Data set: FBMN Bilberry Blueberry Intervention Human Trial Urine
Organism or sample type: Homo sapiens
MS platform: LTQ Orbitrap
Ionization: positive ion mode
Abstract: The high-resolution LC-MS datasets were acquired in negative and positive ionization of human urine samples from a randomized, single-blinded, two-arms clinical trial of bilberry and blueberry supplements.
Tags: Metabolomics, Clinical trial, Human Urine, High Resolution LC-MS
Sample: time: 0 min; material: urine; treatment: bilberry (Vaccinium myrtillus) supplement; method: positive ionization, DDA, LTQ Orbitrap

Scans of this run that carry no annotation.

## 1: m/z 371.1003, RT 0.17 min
128.8407:72 128.8565:89 128.8758:73 128.9001:83 143.0446:152 156.9917:63 170.9902:70 191.7823:136 262.8251:112 307.7051:87 317.9234:77 318.0653:58 318.1581:56 318.2353:77 341.3525:346 341.4043:112 343.2809:127 355.0690:999

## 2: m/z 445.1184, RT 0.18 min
128.8336:129 128.8745:88 128.8951:58 128.9543:63 143.0249:87 143.0365:95 160.0129:58 171.0342:54 177.9574:63 262.8401:107 317.8600:56 317.8934:71 317.9556:92 318.0582:95 318.3503:67 341.3671:485 343.2618:60 343.2997:119 353.1743:78 366.2135:85 366.3898:56 429.0880:999

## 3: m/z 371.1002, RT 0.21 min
128.8254:79 128.8675:53 143.0284:112 152.0534:38 168.2153:59 170.2150:38 192.2386:54 262.8376:98 281.6898:51 307.6662:46 314.7669:45 317.9417:64 318.1303:40 341.2367:43 341.3408:263 341.3834:92 343.2981:73 348.9526:48 353.1902:46 355.0690:999

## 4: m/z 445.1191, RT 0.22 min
115.0783:47 128.8288:115 128.8720:63 143.0284:168 167.1182:51 225.9295:47 262.8422:107 283.8807:62 307.6705:69 316.7758:67 317.8260:75 317.9868:79 318.1532:100 341.0219:70 341.2901:66 341.3479:449 341.4098:61 343.3035:132 348.9534:78 370.2872:49 429.0879:999

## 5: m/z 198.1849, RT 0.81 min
53.8941:29 53.8962:28 53.9001:36 53.9055:46 53.9129:34 53.9175:79 53.9206:49 53.9284:38 53.9328:27 53.9360:35 53.9398:41 53.9436:25 53.9474:34 53.9594:24 53.9672:24 84.9592:556 114.9550:44 142.9496:42 154.9496:77 170.0231:45 170.9446:999 188.9549:270

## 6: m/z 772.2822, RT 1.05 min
262.8496:22 270.2461:37 317.7639:20 317.9169:26 341.3425:117 343.3160:28 352.9696:30 388.1245:41 409.3633:26 467.2877:67 474.9483:23 480.1679:216 480.4291:26 534.1769:53 571.7519:66 626.2251:999 672.8878:74

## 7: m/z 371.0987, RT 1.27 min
128.8420:59 128.8682:70 136.0608:88 143.0400:98 153.0175:53 156.9788:60 173.0796:49 191.7730:81 192.2355:67 262.8431:117 279.1268:52 317.8686:66 317.9922:84 318.1154:71 341.3710:441 343.3039:132 353.2049:61 355.0692:999

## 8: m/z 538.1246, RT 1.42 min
192.2402:113 205.0490:59 223.0199:143 262.8285:111 270.2396:85 281.0305:60 306.0107:59 317.9208:73 317.9687:120 318.0920:93 341.3532:514 343.2881:125 352.0622:625 353.0208:61 409.0835:277 409.3851:74 411.3551:64 467.2507:268 474.9611:146 475.1008:105 502.1034:114 520.1149:999

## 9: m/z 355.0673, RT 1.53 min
128.8376:106 128.8812:134 143.0062:88 143.0232:113 143.0358:110 191.7752:74 223.0328:116 262.8448:124 266.9991:490 268.9792:137 285.0088:999 317.8817:126 318.0435:105 341.2820:125 341.3302:547 341.3783:113 343.3078:187 348.9343:98

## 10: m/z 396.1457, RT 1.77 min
128.8655:42 128.9084:37 143.0257:91 151.0609:578 192.2126:47 192.2346:77 220.1171:46 262.8484:69 283.1028:999 308.9990:38 317.7567:34 317.7853:35 317.9224:49 317.9833:46 341.0193:45 341.2967:43 341.3517:245 341.6814:35 343.3097:61 344.3400:35 348.9476:49 378.1384:536

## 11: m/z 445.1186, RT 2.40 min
128.8276:87 128.8705:77 143.0192:94 168.1914:52 177.7878:46 185.9164:51 192.2445:89 242.7303:47 255.8230:44 255.8320:44 262.8361:93 317.7826:63 317.9371:99 318.1377:59 318.2058:53 341.0188:112 341.2374:67 341.3460:380 343.2924:121 359.0309:68 429.0876:999

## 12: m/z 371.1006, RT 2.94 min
106.0408:39 128.8280:69 128.8406:70 128.8925:50 143.0304:86 262.8345:78 283.8819:39 307.6704:41 318.0870:44 341.2960:68 341.3482:272 343.2949:69 348.9233:60 353.1954:60 355.0687:999

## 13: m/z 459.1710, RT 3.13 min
128.8419:51 143.0299:109 156.0944:39 157.9591:36 168.2152:67 194.0253:76 197.0914:351 211.0862:49 262.8387:98 280.0755:47 282.1954:39 283.0752:122 298.1368:60 299.0845:52 307.6752:51 317.9872:70 318.1056:42 326.1336:999 341.3274:325 341.4051:38 343.2981:105 441.1565:152

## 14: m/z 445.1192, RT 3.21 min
120.1136:59 128.8262:137 128.8688:77 143.0290:101 192.2449:128 250.2113:54 262.8372:134 270.9414:67 317.7745:53 317.9290:112 318.1393:76 333.8884:68 341.0211:106 341.2011:95 341.2728:91 341.3148:394 341.3701:95 341.4212:66 343.2977:124 353.2068:60 357.0522:187 429.0876:999

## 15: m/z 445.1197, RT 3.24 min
128.8413:77 128.8561:101 143.0273:191 150.0476:69 239.8754:69 262.8424:99 262.8682:68 282.9208:73 307.6643:122 317.8961:97 323.1571:145 341.0165:122 341.2218:81 341.3329:527 343.3038:116 348.9270:72 353.1815:122 392.9952:78 397.0114:75 427.1687:246 429.0871:999 439.7213:67

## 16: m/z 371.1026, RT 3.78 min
94.9545:50 128.8356:66 128.8443:80 128.8709:51 128.8829:74 128.8975:49 128.9031:54 143.0061:64 143.0233:117 170.9870:60 262.8416:112 317.9698:90 318.1706:51 341.2116:72 341.3182:382 343.3022:114 353.1680:71 355.0686:999

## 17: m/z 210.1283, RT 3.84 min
53.8919:79 53.8950:114 53.8971:84 53.8993:74 53.9010:83 53.9038:100 53.9063:112 53.9079:129 53.9117:164 53.9157:77 53.9213:151 53.9239:132 53.9260:114 53.9287:135 53.9334:82 53.9441:109 53.9564:113 53.9681:111 53.9799:105 191.0889:248 192.0949:999 193.1015:442

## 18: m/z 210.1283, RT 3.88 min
53.8997:145 53.9028:158 53.9060:98 53.9087:121 53.9106:140 53.9134:161 53.9169:170 53.9202:150 53.9230:156 53.9256:124 53.9290:194 53.9318:183 53.9337:142 53.9388:103 53.9414:97 53.9490:138 53.9613:146 53.9733:132 53.9850:116 191.0890:293 192.0950:999 193.1012:451

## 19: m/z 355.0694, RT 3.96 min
120.1073:75 128.8347:104 128.8431:64 128.8848:92 153.0211:79 197.0116:241 201.8192:65 215.0223:64 262.8298:126 266.9992:369 268.9781:103 270.2167:71 270.2616:69 285.0089:999 317.9832:69 318.2018:79 318.3444:89 341.3104:108 341.3595:440 341.4026:93 343.2881:124 353.1944:64

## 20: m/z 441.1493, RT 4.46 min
128.8297:95 128.8773:81 128.8954:46 128.9060:69 128.9197:52 128.9635:45 143.0293:61 143.0399:49 191.7691:53 221.0831:45 262.8270:81 265.1169:67 270.2481:50 318.0491:52 318.0891:43 318.2627:46 341.3824:353 342.2270:50 343.2820:110 348.9248:72 360.4202:43 423.1392:999

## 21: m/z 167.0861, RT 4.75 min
53.8935:98 53.8967:164 53.9029:127 53.9080:161 53.9120:79 53.9144:209 53.9167:154 53.9204:125 53.9236:75 53.9260:110 53.9291:124 53.9322:156 53.9366:83 53.9394:135 53.9440:114 53.9514:135 53.9598:94 53.9633:101 53.9713:111 53.9828:88 110.0644:999 139.0909:560

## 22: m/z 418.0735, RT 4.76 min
128.8461:46 128.8520:38 128.8699:65 128.8811:73 128.9136:50 143.0390:75 168.2089:50 191.7735:51 262.8250:84 291.2109:43 317.9579:60 318.0707:54 318.1167:55 318.1826:50 318.2789:55 330.0944:999 341.3591:338 343.2797:106 348.9409:59 352.9497:42 374.0804:171 380.1526:38

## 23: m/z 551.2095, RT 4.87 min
143.0385:78 191.7776:66 262.8421:99 287.0995:999 311.1179:51 318.1497:50 318.1895:51 318.2823:52 328.1508:91 329.1347:58 341.2745:72 341.3857:245 343.3011:105 379.1479:61 383.8206:40 446.1928:132 467.2737:194 474.9036:71 489.2006:79 507.2073:148 533.1855:193 534.1721:57

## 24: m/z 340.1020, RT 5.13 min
94.9592:45 120.1518:43 128.8398:70 128.8530:45 128.8614:50 128.8812:43 128.8951:61 143.0308:62 164.0700:736 165.0735:999 191.7676:51 211.1181:75 262.8476:75 317.9899:50

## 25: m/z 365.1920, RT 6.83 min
92.1297:48 121.0649:37 128.8309:57 143.0284:86 149.1322:65 185.1334:55 192.2253:35 192.2456:51 219.0867:193 262.8306:49 267.1706:49 269.1894:999 293.1895:77 302.1606:53 307.6682:37 311.2001:128 317.1876:94 317.9389:47 329.2108:146 341.3932:190 343.2927:40 347.2214:77

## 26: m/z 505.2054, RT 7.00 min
128.8533:68 128.8990:66 128.9085:77 143.0466:132 173.0868:75 191.7847:114 219.0777:50 262.8365:145 307.7082:96 317.8744:58 318.0025:63 329.1737:999 341.2890:54 341.3915:384 343.2967:137 347.2241:121 467.2630:256 474.9926:95 487.1957:277

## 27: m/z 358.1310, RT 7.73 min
92.1014:24 92.1082:35 92.1156:36 128.8313:26 143.0348:44 170.9832:25 173.0716:46 192.1996:52 192.2177:42 262.8360:47 278.1745:999 283.2210:24 317.8607:30 341.2690:38 341.3888:153 343.2942:37 348.9454:24 353.2077:84

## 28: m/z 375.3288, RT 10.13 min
92.0911:21 92.0969:34 92.1040:27 92.1152:35 92.1212:45 92.1290:32 143.0267:42 192.1595:25 192.1879:45 192.2059:39 192.2211:25 192.2349:38 193.1935:26 211.2045:175 262.8521:33 270.2765:21 313.2364:999 317.9584:24 341.4239:132 343.2690:22 343.3134:39 343.3985:27

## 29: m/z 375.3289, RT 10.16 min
92.1027:34 92.1103:37 92.1215:44 92.1274:64 111.1168:29 123.1154:27 142.9491:30 143.0458:27 191.7766:29 192.2009:48 192.2150:41 192.2479:36 211.2048:217 262.8484:41 270.2637:27 313.2364:999 317.8563:24 341.3380:27 343.3137:50

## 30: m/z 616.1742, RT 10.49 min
173.0672:80 191.7804:78 192.2382:54 194.8125:57 214.1949:55 231.1535:63 262.8512:148 271.9421:59 300.7452:54 307.6759:98 317.9846:84 341.4151:434 343.3182:164 348.9324:103 367.9182:61 447.4821:66 467.2900:331 474.9354:124 498.7079:60 541.7762:68 557.1615:999 572.1214:289

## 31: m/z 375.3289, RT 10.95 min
94.9538:54 128.8259:94 128.8683:109 143.0191:133 156.9644:62 173.0531:65 210.0058:53 211.2047:253 262.8425:125 313.2362:999 317.9707:62 318.0214:61 318.0993:77 318.2442:70 343.3054:154 348.8972:63

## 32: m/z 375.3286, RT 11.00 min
92.1283:86 123.1171:61 128.8571:73 178.0362:60 192.2455:87 211.2049:214 262.8384:80 270.2484:95 282.8249:61 313.2362:999 317.8017:57 317.9154:64 317.9707:62 318.0146:76 341.4083:65 343.2981:122 348.9156:56 352.9648:55

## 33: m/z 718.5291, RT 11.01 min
190.9611:51 192.2226:61 192.2429:120 221.8692:48 270.2733:62 289.9433:46 317.8371:61 317.9426:89 318.0750:56 341.2838:56 341.3572:105 343.2967:100 467.2648:251 474.9373:86 571.8582:101 571.9869:50 572.0895:147 606.0905:58 623.5344:54 672.8610:314 683.9148:73 701.5037:999

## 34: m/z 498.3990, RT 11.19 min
128.8305:32 128.8399:30 143.0242:54 170.9826:30 173.0583:66 192.2437:33 243.2293:31 262.8547:60 287.2581:33 317.8853:36 317.9724:37 318.0477:34 327.2025:42 341.3934:40 343.3218:59 348.9424:39 353.1359:37 353.1800:103 467.2978:129 474.9469:62 480.7133:170 481.3724:999

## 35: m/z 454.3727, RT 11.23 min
128.8521:77 143.0177:82 169.9732:61 173.0505:157 192.2303:117 192.2479:136 225.9076:60 240.1325:48 262.8495:125 262.8859:50 283.1538:59 317.7837:53 317.9076:77 318.0844:77 341.3807:55 343.3168:126 353.1658:227 363.7877:134 437.3461:999

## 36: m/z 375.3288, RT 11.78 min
92.1029:111 92.1080:184 92.1177:136 92.1229:101 92.1298:114 94.9580:77 143.0255:183 190.9630:202 190.9831:295 190.9988:259 191.0113:191 192.1676:159 192.1863:117 192.2120:160 211.2052:246 262.8684:73 307.6669:88 313.2363:999 317.8094:91 341.3510:105 343.3410:119 348.9376:106

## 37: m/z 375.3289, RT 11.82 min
92.0979:106 92.1041:105 92.1134:185 92.1286:173 143.0061:81 143.0183:132 192.1508:71 192.1713:100 192.1973:148 192.2265:96 211.2071:145 262.8537:148 278.7174:67 313.2365:999 317.6892:78 317.8404:112 341.3614:78 343.3219:163 348.9435:89
